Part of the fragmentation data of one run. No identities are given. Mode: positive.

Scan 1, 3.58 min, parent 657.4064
{"mass_to_charge": [361.2021, 360.1981, 264.1538, 263.1495, 199.1597, 197.1428, 171.1658], "i": [0.19, 1.00, 0.08, 0.61, 0.12, 0.04, 0.09]}

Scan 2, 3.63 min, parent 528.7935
{"mass_to_charge": [496.2721, 398.2148, 397.2123, 370.2223, 369.2208, 337.2303, 301.1656, 300.1632, 286.1370, 285.1383, 284.1349, 256.1410, 243.1426, 229.1351, 220.1484, 219.1461, 201.1332, 186.1385, 173.1430, 169.1136, 155.0993, 141.1215, 132.1216, 127.1068], "i": [0.08, 0.05, 0.35, 0.04, 0.26, 0.04, 0.04, 0.06, 0.04, 0.17, 1.00, 0.12, 0.05, 0.08, 0.05, 0.19, 0.05, 0.39, 0.08, 0.09, 0.26, 0.04, 0.08, 0.10]}

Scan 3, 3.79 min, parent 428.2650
{"mass_to_charge": [398.2542, 397.2492, 395.2672, 379.2380, 369.2569, 367.2741, 360.1956, 325.2267, 300.1912, 299.1898, 298.1863, 297.2077, 296.2055, 280.1750, 279.1801, 270.1940, 268.2119, 264.1535, 263.1498, 254.1604, 236.1535, 209.1106, 199.1230, 198.1453, 197.1437, 181.1160, 171.1326, 169.1492], "i": [0.12, 0.51, 0.10, 0.07, 0.17, 0.06, 0.10, 0.05, 0.04, 0.16, 1.00, 0.06, 0.44, 0.21, 0.05, 0.05, 0.04, 0.09, 0.55, 0.06, 0.05, 0.08, 0.53, 0.09, 0.44, 0.06, 0.29, 0.31]}

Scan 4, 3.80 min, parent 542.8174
{"mass_to_charge": [397.2499, 361.2028, 360.1983, 331.1684, 313.1609, 298.1862, 296.2066, 280.1758, 264.1536, 263.1502, 230.1277, 213.1058, 199.1265, 197.1432, 195.0957, 169.1492], "i": [0.06, 0.10, 0.52, 0.11, 0.04, 0.15, 0.24, 0.04, 0.16, 1.00, 0.21, 0.05, 0.05, 0.28, 0.06, 0.11]}

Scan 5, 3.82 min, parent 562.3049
{"mass_to_charge": [539.7715, 537.2892, 536.2910, 518.2702, 488.2552, 484.2553, 466.2346, 390.2216, 389.2221, 373.2278, 326.1809, 320.1759, 303.1850, 292.1722, 264.1517, 263.1505, 261.1381, 247.1579, 245.1399, 227.1597, 226.1684, 217.1458, 209.1040, 197.1440, 169.1481, 136.0938, 129.1211, 120.1011], "i": [0.07, 0.07, 0.19, 0.08, 0.05, 0.05, 0.07, 0.05, 0.13, 0.19, 0.15, 0.05, 0.10, 0.06, 0.17, 1.00, 0.09, 0.06, 0.10, 0.06, 0.32, 0.14, 0.08, 0.11, 0.10, 0.07, 0.16, 0.28]}

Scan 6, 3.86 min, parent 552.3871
{"mass_to_charge": [324.2357, 306.2280, 230.1698, 229.1679, 212.1608, 211.1582, 183.1646], "i": [0.05, 0.04, 0.10, 1.00, 0.05, 0.38, 0.21]}

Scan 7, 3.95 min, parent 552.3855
{"mass_to_charge": [324.2352, 306.2265, 230.1697, 229.1672, 212.1573, 211.1573, 183.1643], "i": [0.07, 0.05, 0.14, 1.00, 0.08, 0.42, 0.18]}

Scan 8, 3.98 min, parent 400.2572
{"mass_to_charge": [311.1932, 294.1646, 249.1118, 221.1180, 217.1466, 215.1429, 214.1426, 197.1170, 186.1523, 183.1674, 169.1250, 155.0985, 142.1160, 127.1048, 112.1101], "i": [0.43, 0.16, 0.18, 0.18, 0.18, 0.15, 1.00, 0.35, 0.19, 0.13, 0.52, 0.27, 0.19, 0.14, 0.15]}

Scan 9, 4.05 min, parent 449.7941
{"mass_to_charge": [441.2286, 432.2616, 431.2640, 430.2614, 414.2423, 413.2340, 371.2181, 311.1935, 294.1673, 293.1807, 274.1669, 231.1825, 217.1467, 214.1442, 197.1196, 186.1507, 183.1659, 169.1248, 157.1259, 155.0991, 154.1144, 142.1176, 127.1064, 112.1081], "i": [0.12, 0.04, 0.26, 1.00, 0.07, 0.32, 0.04, 0.11, 0.07, 0.04, 0.04, 0.09, 0.10, 0.28, 0.26, 0.08, 0.15, 0.28, 0.11, 0.16, 0.04, 0.10, 0.07, 0.13]}

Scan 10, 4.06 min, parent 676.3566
{"mass_to_charge": [536.2869, 417.2275, 389.2241, 377.1827, 376.1766, 326.1816, 264.1534, 263.1510, 245.1417, 229.1172, 226.1672, 217.1482, 209.1085, 201.1210, 197.1450, 181.1178, 169.1485, 166.1035, 129.1219, 120.1009], "i": [0.04, 0.04, 0.08, 0.04, 0.11, 0.10, 0.12, 1.00, 0.08, 0.06, 0.25, 0.13, 0.06, 0.06, 0.04, 0.05, 0.04, 0.05, 0.05, 0.06]}

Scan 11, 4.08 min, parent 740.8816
{"mass_to_charge": [714.3784, 633.3351, 588.3103, 489.2482, 470.2649, 389.2223, 358.1461, 326.1800, 264.1518, 263.1484, 261.1029, 245.1395, 233.1068, 226.1650, 218.1507, 217.1454, 209.1045, 185.1083, 167.1020, 166.1004], "i": [0.06, 0.05, 0.05, 0.04, 0.05, 0.10, 0.04, 0.09, 0.14, 1.00, 0.10, 0.12, 0.16, 0.25, 0.04, 0.21, 0.09, 0.10, 0.04, 0.05]}

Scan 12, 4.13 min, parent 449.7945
{"mass_to_charge": [441.2281, 431.2616, 430.2604, 414.2383, 413.2339, 311.1928, 294.1668, 231.1831, 217.1475, 214.1431, 197.1182, 183.1647, 169.1247, 157.1260, 156.1125, 155.1003, 142.1173, 127.1067, 120.1003, 112.1079], "i": [0.10, 0.25, 1.00, 0.07, 0.25, 0.12, 0.06, 0.08, 0.07, 0.20, 0.18, 0.10, 0.19, 0.06, 0.04, 0.07, 0.07, 0.04, 0.04, 0.13]}

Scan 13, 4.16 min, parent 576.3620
{"mass_to_charge": [564.3242, 467.2735, 458.2518, 447.2744, 410.2537, 405.7361, 405.2327, 404.7320, 393.2310, 391.7380, 391.2377, 390.7364, 356.7063, 356.2057, 342.7100, 342.2116, 331.7039, 331.2002, 317.2031, 313.7023, 283.1827, 254.1671, 240.1703, 231.1819, 211.1578, 183.1638, 155.0990, 127.1070], "i": [0.08, 0.10, 0.07, 0.14, 0.25, 0.10, 0.44, 1.00, 0.10, 0.10, 0.40, 0.80, 0.12, 0.19, 0.16, 0.46, 0.10, 0.28, 0.13, 0.17, 0.09, 0.10, 0.10, 0.38, 0.15, 0.23, 0.32, 0.12]}

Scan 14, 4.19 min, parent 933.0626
{"mass_to_charge": [899.5513, 898.5553, 508.2766, 409.2115, 381.2246, 362.2048, 361.2024, 360.1977, 263.1498], "i": [0.08, 0.16, 0.13, 0.06, 0.04, 0.04, 0.27, 1.00, 0.14]}

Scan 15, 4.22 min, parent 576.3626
{"mass_to_charge": [564.3220, 467.2744, 447.7771, 447.2765, 410.2575, 405.7318, 405.2325, 404.7314, 393.2264, 391.7331, 391.2364, 390.7368, 356.7084, 356.2073, 342.7123, 342.2099, 336.2108, 331.2017, 327.6982, 313.6983, 274.1689, 254.1646, 240.1687, 231.1824, 211.1583, 183.1646, 155.0986, 127.1070], "i": [0.09, 0.19, 0.14, 0.14, 0.29, 0.14, 0.41, 0.89, 0.10, 0.17, 0.42, 1.00, 0.15, 0.23, 0.20, 0.66, 0.10, 0.21, 0.13, 0.25, 0.09, 0.13, 0.09, 0.36, 0.24, 0.22, 0.29, 0.15]}

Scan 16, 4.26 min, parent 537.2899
{"mass_to_charge": [502.2657, 389.1981, 376.1753, 372.1772, 371.1941, 355.1989, 326.1794, 320.1696, 306.2236, 264.1544, 263.1507, 261.1261, 258.1561, 245.1414, 241.1348, 240.1437, 231.1620, 226.1662, 217.1465, 215.1342, 213.1358, 209.1056, 197.1455, 195.1285, 169.1496, 136.0942, 129.1217, 120.1005], "i": [0.07, 0.23, 0.08, 0.09, 0.10, 0.10, 0.14, 0.07, 0.08, 0.14, 1.00, 0.07, 0.11, 0.19, 0.11, 0.30, 0.07, 0.56, 0.28, 0.09, 0.11, 0.11, 0.13, 0.13, 0.17, 0.16, 0.27, 0.19]}

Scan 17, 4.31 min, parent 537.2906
{"mass_to_charge": [502.2689, 489.2427, 389.2027, 376.1797, 372.1791, 371.1962, 355.2037, 326.1784, 274.1659, 264.1563, 263.1502, 258.1573, 245.1412, 241.1328, 240.1476, 229.1149, 227.1669, 226.1671, 217.1472, 215.1337, 213.1371, 209.1089, 197.1437, 195.1272, 169.1503, 136.0948, 129.1225, 120.1018], "i": [0.06, 0.08, 0.17, 0.08, 0.07, 0.12, 0.09, 0.17, 0.06, 0.14, 1.00, 0.15, 0.15, 0.15, 0.16, 0.06, 0.05, 0.50, 0.24, 0.07, 0.06, 0.06, 0.13, 0.06, 0.22, 0.16, 0.24, 0.11]}

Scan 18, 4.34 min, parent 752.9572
{"mass_to_charge": [638.3527, 361.2027, 360.1990, 308.2080, 264.1527, 263.1497, 211.1595], "i": [0.05, 0.23, 1.00, 0.05, 0.08, 0.66, 0.05]}

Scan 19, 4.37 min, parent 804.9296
{"mass_to_charge": [633.3206, 588.3122, 389.2007, 371.1832, 326.1802, 264.1517, 263.1490, 245.1414, 241.1292, 240.1442, 226.1649, 217.1455, 215.1378, 209.1065, 197.1418, 166.1066, 129.1223], "i": [0.06, 0.06, 0.10, 0.06, 0.11, 0.10, 1.00, 0.04, 0.04, 0.10, 0.13, 0.05, 0.06, 0.05, 0.04, 0.05, 0.06]}

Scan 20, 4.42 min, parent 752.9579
{"mass_to_charge": [638.3498, 361.2028, 360.1990, 308.2027, 264.1540, 263.1490], "i": [0.05, 0.19, 1.00, 0.05, 0.08, 0.65]}

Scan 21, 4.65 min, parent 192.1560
{"mass_to_charge": [120.0745, 119.0702, 118.0872, 92.0788, 91.0769], "i": [0.08, 0.91, 0.11, 0.07, 1.00]}

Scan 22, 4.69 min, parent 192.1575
{"mass_to_charge": [120.0715, 119.0697, 118.0850, 92.0799, 91.0767], "i": [0.09, 1.00, 0.07, 0.07, 0.87]}

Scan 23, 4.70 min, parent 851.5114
{"mass_to_charge": [711.3941, 683.3942, 615.8787, 607.3056, 551.2914, 550.2886, 510.8041, 496.8061, 461.2749, 441.3110, 438.2077, 437.2082, 410.2194, 409.2135, 388.7438, 367.2400, 339.1466, 338.1420, 325.2359, 324.2363, 310.2209, 232.1836, 231.1828, 212.1614, 211.1595, 197.1449, 183.1659, 169.1490], "i": [0.06, 0.07, 0.06, 0.09, 0.08, 0.21, 0.07, 0.05, 0.09, 0.28, 0.19, 1.00, 0.14, 0.56, 0.06, 0.06, 0.10, 0.55, 0.07, 0.18, 0.08, 0.06, 0.47, 0.07, 0.26, 0.11, 0.25, 0.46]}

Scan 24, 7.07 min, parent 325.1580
{"mass_to_charge": [251.1107, 234.0769, 233.0756, 224.0910, 223.0889, 206.0830, 205.0811, 196.0970, 195.0947, 194.0883, 180.1004, 179.0992, 178.0926, 177.0862, 176.0775, 168.1047, 167.1017, 166.0931, 165.0867, 152.0811, 105.0555], "i": [0.04, 0.06, 0.24, 0.18, 0.81, 0.21, 0.69, 0.19, 1.00, 0.19, 0.08, 0.40, 0.54, 0.40, 0.07, 0.13, 0.90, 0.09, 0.15, 0.17, 0.05]}

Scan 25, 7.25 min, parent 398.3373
{"mass_to_charge": [354.3281, 353.3295, 352.3276, 230.1515, 184.1488, 166.1374, 156.0834, 138.1469, 128.0896, 98.0811], "i": [0.05, 0.21, 1.00, 0.05, 0.23, 0.05, 0.04, 0.11, 0.05, 0.04]}

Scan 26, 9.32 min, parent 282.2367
{"mass_to_charge": [224.1601, 212.1508, 211.1490, 210.1416, 135.1176, 134.1150], "i": [0.05, 0.08, 0.31, 0.24, 0.14, 1.00]}

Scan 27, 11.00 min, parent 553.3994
{"mass_to_charge": [551.3732, 550.6231, 299.0676, 285.0190], "i": [1.00, 0.37, 0.38, 0.28]}

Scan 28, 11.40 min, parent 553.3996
{"mass_to_charge": [314.1937, 313.1894, 312.1815, 263.2118], "i": [0.16, 1.00, 0.05, 0.07]}

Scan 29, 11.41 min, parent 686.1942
{"mass_to_charge": [430.0948, 429.0922, 373.0863, 371.1046, 360.0331, 359.0373, 358.0718, 357.0727, 356.0767, 355.0761, 341.0270, 303.0300, 301.0685, 300.0729, 299.0708, 297.0975, 287.0172, 286.0195, 285.0198, 283.0483, 282.0631, 281.0620, 267.0089, 226.0571, 225.0573, 224.0750, 223.0768, 207.0489], "i": [0.05, 0.16, 0.08, 0.05, 0.07, 0.17, 0.05, 0.19, 0.32, 1.00, 0.05, 0.06, 0.09, 0.22, 0.76, 0.06, 0.05, 0.07, 0.32, 0.05, 0.07, 0.23, 0.13, 0.07, 0.41, 0.09, 0.51, 0.05]}

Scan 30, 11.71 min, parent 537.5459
{"mass_to_charge": [300.3205, 299.3155, 283.2922, 282.2908, 281.3046], "i": [0.04, 0.15, 0.20, 1.00, 0.23]}

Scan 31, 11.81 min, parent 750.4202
{"mass_to_charge": [712.3826, 711.3826, 710.3851, 709.3833, 693.3525], "i": [0.14, 0.55, 0.47, 1.00, 0.06]}

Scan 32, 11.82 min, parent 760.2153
{"mass_to_charge": [430.0965, 429.0910, 415.0387, 373.0891, 372.1096, 371.1078, 361.0343, 360.0383, 359.0363, 357.0741, 356.0776, 355.0755, 341.0270, 301.0694, 300.0727, 299.0716, 297.0939, 286.0210, 285.0213, 282.0621, 281.0623, 267.0081, 239.1075, 226.0574, 225.0561, 224.0771, 223.0770, 207.0482], "i": [0.05, 0.10, 0.06, 0.05, 0.05, 0.10, 0.05, 0.10, 0.29, 0.16, 0.27, 1.00, 0.09, 0.07, 0.15, 0.71, 0.06, 0.09, 0.27, 0.05, 0.18, 0.08, 0.08, 0.05, 0.34, 0.07, 0.44, 0.07]}

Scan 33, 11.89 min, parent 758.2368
{"mass_to_charge": [430.0882, 429.0931, 417.0407, 416.0374, 415.0393, 361.0351, 360.0347, 359.0332, 357.0794, 356.0761, 355.0761, 344.9848, 341.0243, 301.0693, 300.0713, 299.0698, 285.0196, 282.0608, 281.0610, 267.0104, 239.1069, 226.0551, 225.0566, 223.0797, 221.0968, 207.0461, 167.0715, 149.0615], "i": [0.09, 0.15, 0.07, 0.12, 0.34, 0.09, 0.17, 0.71, 0.07, 0.15, 0.62, 0.11, 0.19, 0.17, 0.23, 1.00, 0.18, 0.08, 0.40, 0.07, 0.48, 0.09, 0.36, 0.09, 0.14, 0.08, 0.26, 0.17]}

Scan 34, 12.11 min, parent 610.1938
{"mass_to_charge": [419.9998, 418.9977, 416.0349, 415.0396, 401.9889, 400.9896, 357.0747, 356.0756, 355.0750, 344.9793, 326.9729, 303.0291, 301.0676, 300.0712, 299.0711, 287.0135, 286.0180, 285.0187, 282.0642, 281.0589, 268.9904, 267.0088, 240.1052, 239.1062, 225.0546, 221.0960, 167.0719, 149.0639], "i": [0.06, 0.14, 0.05, 0.11, 0.06, 0.12, 0.16, 0.27, 1.00, 0.13, 0.05, 0.06, 0.05, 0.13, 0.41, 0.08, 0.09, 0.47, 0.05, 0.16, 0.06, 0.19, 0.07, 0.52, 0.09, 0.25, 0.13, 0.11]}

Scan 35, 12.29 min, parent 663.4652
{"mass_to_charge": [608.3934, 607.3936, 553.3295, 552.3359, 551.3277, 496.2709, 495.2693, 440.2097, 439.2058, 383.1453, 327.0859], "i": [0.05, 0.14, 0.07, 0.21, 0.56, 0.38, 1.00, 0.11, 0.51, 0.25, 0.07]}

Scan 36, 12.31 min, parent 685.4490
{"mass_to_charge": [609.3928, 553.3370, 552.3327, 497.2763, 496.2707, 440.2135], "i": [0.58, 0.86, 0.95, 0.69, 1.00, 0.75]}

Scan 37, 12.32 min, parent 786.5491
{"mass_to_charge": [663.4548, 608.3932, 607.3912, 552.3333, 551.3296, 496.2673, 495.2695, 439.2082, 125.1056, 124.1074, 123.1115], "i": [0.07, 0.07, 0.18, 0.09, 0.25, 0.09, 0.28, 0.09, 0.10, 1.00, 0.13]}

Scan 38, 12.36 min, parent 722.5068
{"mass_to_charge": [686.4370, 685.4374, 664.4524, 663.4580, 609.3959, 608.3954, 607.3917, 553.3398, 552.3334, 551.3286, 497.2750, 496.2729, 495.2694, 440.2136, 439.2069, 383.1414], "i": [0.10, 0.81, 0.05, 0.13, 0.06, 0.23, 0.56, 0.07, 0.30, 1.00, 0.07, 0.32, 0.99, 0.08, 0.35, 0.13]}

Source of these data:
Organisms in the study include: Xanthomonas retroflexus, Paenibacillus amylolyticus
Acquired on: microTOF LC
Study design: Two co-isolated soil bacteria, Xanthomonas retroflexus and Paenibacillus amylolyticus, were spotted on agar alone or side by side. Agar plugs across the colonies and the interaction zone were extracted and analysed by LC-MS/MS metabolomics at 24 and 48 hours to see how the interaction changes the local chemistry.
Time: 48 h
Medium: 50% tryptic soy agar
Extract: pooled methanol, butanol and ethyl acetate
Data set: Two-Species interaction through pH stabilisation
